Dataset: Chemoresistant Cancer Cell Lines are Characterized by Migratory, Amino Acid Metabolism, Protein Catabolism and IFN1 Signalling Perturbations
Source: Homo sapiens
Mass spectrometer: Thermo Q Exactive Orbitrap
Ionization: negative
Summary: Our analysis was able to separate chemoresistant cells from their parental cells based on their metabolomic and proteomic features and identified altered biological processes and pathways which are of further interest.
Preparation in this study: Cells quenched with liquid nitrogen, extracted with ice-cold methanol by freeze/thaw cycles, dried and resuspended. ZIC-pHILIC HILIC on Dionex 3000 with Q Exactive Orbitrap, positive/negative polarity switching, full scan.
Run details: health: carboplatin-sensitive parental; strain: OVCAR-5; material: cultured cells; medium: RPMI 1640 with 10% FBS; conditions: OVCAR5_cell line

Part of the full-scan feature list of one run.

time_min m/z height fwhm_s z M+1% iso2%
15.83 403.6607 4.6e5 9 - - -
15.85 683.8158 2.5e6 35 - - -
15.85 613.2963 1.9e6 34 - - -
15.85 622.3157 1.0e6 29 - - -
15.85 1142.6136 7.5e5 11 - - -
15.86 588.8410 2.0e6 23 - - -
15.86 379.8883 1.5e6 37 - - -
15.86 811.7592 1.5e6 33 - - -
15.86 732.0929 1.3e6 14 - - -
15.86 840.7876 1.2e6 13 - - -
15.86 871.7891 1.1e6 9 - - -
15.86 739.7615 1.1e6 32 - - -
15.86 400.8126 9.9e5 37 - - -
15.86 751.4487 8.5e5 14 - - -
15.86 290.9315 6.6e5 13 - - -
15.86 817.3980 6.5e5 13 - - -
15.86 697.1059 4.8e5 9 - - -
15.88 294.8684 1.1e6 12 - - -
15.88 703.8234 1.1e6 23 - - -
15.88 717.4443 9.4e5 9 - - -
15.88 208.9537 9.0e5 45 - - -
15.88 102.9896 8.8e5 49 - - -
15.88 228.9129 8.0e5 16 - - -
15.88 418.9032 7.8e5 33 - - -
15.89 897.7039 2.7e6 31 - - -
15.89 686.2778 1.7e6 14 - - -
15.89 508.8356 1.7e6 40 - - -
15.89 730.7821 1.3e6 33 - - -
15.89 939.7006 1.1e6 21 - - -
15.89 474.3605 1.1e6 34 - - -
15.89 904.7578 9.8e5 25 - - -
15.89 337.3960 9.5e5 32 - - -
15.89 454.3508 8.7e5 31 - - -
15.89 186.9718 8.2e5 52 - - -
15.89 116.9342 6.6e5 31 - - -
15.91 683.4379 2.5e6 24 - - -
15.91 758.7773 2.2e6 33 - - -
15.91 822.7511 1.9e6 31 - - -
15.91 738.1117 1.2e6 33 - - -
15.91 917.7214 8.4e5 19 - - -
15.91 760.0907 6.5e5 7 - - -
15.91 692.8315 5.4e5 5 - - -
15.92 599.8317 2.7e6 34 - - -
15.92 303.9084 2.4e6 35 - - -
15.92 798.7960 2.1e6 13 - - -
15.92 390.3781 1.4e6 26 - - -
15.92 655.2874 1.2e6 8 - - -
15.92 778.7877 1.1e6 35 - - -
15.92 723.4571 9.5e5 23 - - -
15.92 895.7408 8.8e5 21 - - -
15.92 838.0565 7.8e5 10 - - -
15.92 505.3604 6.4e5 5 - - -
15.94 100.0014 2.2e6 53 - - -
15.94 560.3152 1.9e6 25 - - -
15.94 826.7277 1.6e6 36 - - -
15.94 648.1165 1.0e6 11 - - -
15.94 463.3696 9.3e5 13 - - -
15.94 381.6991 5.7e5 5 - - -
15.95 970.6868 1.7e6 22 - - -
15.95 123.9707 8.4e5 38 - - -
15.95 710.1174 7.6e5 11 - - -
15.95 772.7450 7.1e5 14 - - -
15.95 829.7997 6.3e5 9 - - -
15.95 746.7551 5.6e5 5 - - -
15.97 725.8048 1.7e6 19 - - -
15.97 188.9566 1.1e6 9 - - -
15.97 538.3335 9.5e5 31 - - -
15.97 558.3418 7.9e5 23 - - -
15.97 577.8507 7.6e5 14 - - -
15.97 272.9059 6.5e5 34 - - -
15.98 442.8610 2.7e6 34 - - -
15.98 124.0014 2.0e6 75 - - -
15.98 493.8677 1.7e6 37 - - -
15.98 882.7774 1.1e6 34 - - -
15.98 756.8058 1.0e6 14 - - -
15.98 915.7493 8.1e5 12 - - -
15.98 642.3239 8.1e5 7 - - -
15.98 787.8063 8.0e5 26 - - -
15.98 686.7775 7.9e5 10 - - -
15.98 948.7211 7.7e5 27 - - -
15.98 961.6888 7.4e5 12 - - -
15.98 274.9258 6.2e5 19 - - -
15.98 128.9804 5.2e5 7 - - -
15.98 140.9836 4.9e5 10 - - -
16.00 295.4048 2.8e6 40 - - -
16.00 296.9060 2.2e6 48 - - -
16.00 855.7232 1.5e6 6 - - -
16.00 163.9632 1.3e6 66 - - -
16.00 666.7801 1.1e6 31 - - -
16.00 294.9372 9.5e5 16 - - -
16.00 845.7269 9.2e5 18 - - -
16.00 303.7648 8.6e5 14 - - -
16.02 789.7796 1.8e6 31 - - -
16.02 633.2983 1.1e6 32 - - -
16.02 689.4503 8.7e5 6 - - -
16.02 724.7719 8.1e5 30 - - -
16.03 409.8855 2.1e6 11 - - -
16.03 485.8525 2.0e6 36 1 51 -
16.03 485.3510 7.2e5 12 - - -
16.03 695.4625 6.9e5 11 - - -
16.03 100.9709 5.5e5 5 - - -
16.03 163.9938 4.9e5 7 - - -
16.03 717.2884 4.5e5 8 - - -
16.05 207.9530 1.4e6 63 - - -
16.05 809.7879 1.3e6 11 - - -
16.05 516.3515 1.1e6 35 - - -
16.05 376.8868 7.2e5 14 - - -
16.06 140.9722 4.5e5 13 - - -
16.08 178.8148 7.3e5 20 - - -
16.08 482.8770 5.4e5 13 - - -
16.08 92.0672 5.2e5 43 - - -
16.09 767.7410 1.4e6 11 - - -
16.09 681.7931 9.9e5 13 - - -
16.09 702.7579 7.3e5 7 - - -
16.09 139.9938 4.1e5 9 - - -
16.11 747.7346 1.3e6 19 - - -
16.11 628.8104 1.2e6 14 - - -
16.11 736.7447 8.1e5 16 - - -
16.11 701.8051 6.6e5 11 - - -
16.11 535.8105 5.4e5 23 - - -
16.11 461.3483 5.0e5 6 - - -
16.12 544.8293 2.2e6 10 - - -
16.12 107.9338 1.0e6 248 - - -
16.12 465.8229 8.3e5 10 - - -
16.12 442.8898 5.9e5 27 - - -
16.14 312.8927 2.8e6 13 - - -
16.14 694.7547 2.0e6 11 - - -
16.14 425.8530 1.5e6 10 - - -
16.14 478.8345 1.3e6 12 - - -
16.14 606.7815 1.2e6 7 - - -
16.14 626.7885 8.0e5 13 - - -
16.14 564.8334 7.5e5 24 - - -
16.14 765.7763 7.3e5 8 - - -
16.14 556.3154 6.6e5 7 - - -
16.14 483.3291 5.4e5 14 - - -
16.14 553.8001 5.1e5 8 - - -
16.14 553.8460 4.7e5 5 - - -
16.15 460.8472 2.8e6 14 - - -
16.15 394.8523 2.8e6 12 - - -
16.15 661.7746 2.3e6 15 - - -
16.15 198.9362 1.9e6 14 - - -
16.15 343.8766 1.4e6 19 - - -
16.15 650.7912 1.2e6 4 - - -
16.15 372.8550 1.2e6 7 - - -
16.15 584.7938 1.0e6 7 - - -
16.15 639.8020 1.0e6 16 - - -
16.15 322.8664 9.8e5 9 - - -
16.15 566.8092 9.2e5 18 - - -
16.15 412.8408 8.8e5 8 - - -
16.15 617.7714 7.8e5 10 - - -
16.15 723.7866 7.6e5 20 - - -
16.15 397.3620 7.0e5 16 2 71 -
16.15 853.6999 7.0e5 10 - - -
16.15 562.8171 6.4e5 11 - - -
16.15 606.8284 5.7e5 9 - - -
16.15 381.8398 5.2e5 4 - - -
16.17 500.8166 2.2e6 12 - - -
16.17 333.0585 1.9e6 10 - - -
16.17 383.8613 1.8e6 9 - - -
16.17 290.8968 1.8e6 14 - - -
16.17 531.8146 1.8e6 9 - - -
16.17 966.6641 1.5e6 14 - - -
16.17 216.9280 1.5e6 11 - - -
16.17 597.8072 1.5e6 20 - - -
16.17 604.7800 1.4e6 14 - - -
16.17 608.7976 1.3e6 16 - - -
16.17 388.8377 1.2e6 10 - - -
16.17 586.8195 1.2e6 15 - - -
16.17 1024.6193 1.1e6 13 - - -
16.17 494.8020 1.1e6 10 - - -
16.17 706.7290 1.0e6 11 - - -
16.17 324.3841 9.2e5 14 - - -
16.17 619.7929 8.4e5 22 - - -
16.17 637.7801 7.8e5 12 - - -
16.18 489.8258 2.7e6 11 - - -
16.18 202.9335 2.6e6 17 - - -
16.18 513.8286 2.6e6 20 - - -
16.18 502.8375 2.1e6 14 - - -
16.18 491.8471 1.8e6 16 - - -
16.18 238.9100 1.8e6 10 - - -
16.18 600.7649 1.7e6 11 - - -
16.18 533.8381 1.6e6 10 - - -
16.18 556.8020 1.3e6 8 - - -
16.18 659.7626 1.2e6 7 - - -
16.18 800.7177 1.1e6 12 - - -
16.18 220.8997 1.1e6 7 - - -
16.18 509.8349 1.0e6 12 - - -
16.18 518.8051 9.5e5 8 - - -
16.18 578.7857 7.6e5 10 - - -
16.18 514.3306 7.2e5 12 - - -
16.18 873.7046 7.2e5 7 - - -
16.18 593.8169 6.1e5 5 - - -
16.18 642.2768 4.9e5 10 - - -
16.18 299.8795 4.3e5 11 - - -
16.18 476.8641 4.2e5 10 - - -
16.18 424.8148 4.1e5 5 - - -
16.20 220.9180 2.1e6 13 - - -
16.20 385.8682 1.8e6 16 - - -
16.20 480.8547 1.7e6 11 - - -
16.20 575.8308 1.4e6 13 - - -
